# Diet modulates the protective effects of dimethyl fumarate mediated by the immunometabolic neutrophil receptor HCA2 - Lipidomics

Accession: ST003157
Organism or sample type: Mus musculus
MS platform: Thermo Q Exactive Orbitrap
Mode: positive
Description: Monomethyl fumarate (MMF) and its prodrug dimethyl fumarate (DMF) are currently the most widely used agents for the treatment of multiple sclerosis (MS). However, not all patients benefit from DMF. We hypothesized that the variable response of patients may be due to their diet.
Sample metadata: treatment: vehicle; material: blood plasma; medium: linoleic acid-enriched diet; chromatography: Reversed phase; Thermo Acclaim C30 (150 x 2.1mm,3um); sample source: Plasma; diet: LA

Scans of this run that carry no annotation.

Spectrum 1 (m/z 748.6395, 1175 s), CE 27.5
748.645 1.00, 491.398 0.08, 469.416 0.08, 184.178 0.11, 95.086 0.07, 91.954 0.10, 91.949 0.11, 85.102 0.08, 71.086 0.09, 57.070 0.14

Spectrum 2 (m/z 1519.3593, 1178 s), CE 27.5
797.667 1.00, 771.650 0.51, 745.628 0.25, 577.511 0.19, 524.471 0.17, 523.465 0.24, 522.460 0.17, 521.454 0.26, 496.443 0.18, 495.443 0.31

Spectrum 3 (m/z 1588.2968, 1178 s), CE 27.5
1446.676 0.25, 1180.177 0.24, 1116.037 0.21, 964.186 0.20, 797.668 1.00, 771.653 0.40, 745.637 0.61, 285.661 0.14, 184.010 0.15, 154.230 0.11

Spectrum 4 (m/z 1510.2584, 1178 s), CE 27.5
1415.071 0.95, 826.799 1.00, 340.795 0.79, 160.137 0.86, 120.228 0.88, 114.058 0.75

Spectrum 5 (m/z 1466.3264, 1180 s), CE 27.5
525.481 0.69, 524.478 1.00, 523.474 0.62, 497.445 0.34, 496.449 0.60, 495.442 0.41, 468.414 0.68, 467.411 0.47, 439.380 0.36, 183.174 0.33

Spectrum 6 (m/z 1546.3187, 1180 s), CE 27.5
824.685 1.00, 823.681 0.98, 798.669 0.87, 797.666 0.98, 772.653 0.42, 771.649 0.59, 746.638 0.16, 745.633 0.20, 543.439 0.13, 541.424 0.14

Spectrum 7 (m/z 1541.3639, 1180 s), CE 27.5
575.505 0.43, 547.474 0.53, 522.461 0.45, 521.458 1.00, 520.446 0.48, 519.442 0.92, 495.443 0.74, 493.426 0.36, 467.411 0.60, 109.102 0.42

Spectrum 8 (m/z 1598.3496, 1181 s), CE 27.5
849.695 0.09, 824.684 0.89, 823.682 1.00, 798.669 0.63, 797.665 0.69, 569.458 0.08, 543.441 0.10, 541.424 0.12, 521.460 0.08, 519.443 0.09

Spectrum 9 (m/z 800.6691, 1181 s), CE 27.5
800.675 1.00, 576.514 0.07, 543.428 0.08, 519.434 0.07, 203.245 0.06, 95.086 0.05, 91.950 0.20, 90.058 0.05, 88.964 0.06

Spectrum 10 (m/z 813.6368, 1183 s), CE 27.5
790.322 0.09, 774.719 0.09, 745.635 0.49, 679.494 0.10, 231.214 0.08, 184.074 1.00, 181.863 0.08, 122.159 0.09, 94.125 0.09, 91.950 0.30

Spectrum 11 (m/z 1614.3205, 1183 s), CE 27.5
1203.575 1.00, 936.587 0.92, 612.243 0.71, 513.552 0.75, 490.761 0.71, 479.262 0.62, 327.970 0.65, 286.744 0.63, 244.847 0.59, 196.056 0.57

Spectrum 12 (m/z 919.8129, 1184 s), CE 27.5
614.578 0.46, 277.127 0.46, 135.117 0.50, 109.102 0.79, 95.086 0.77, 91.953 1.00, 91.948 0.82, 83.086 0.65, 81.070 0.72, 69.070 0.58
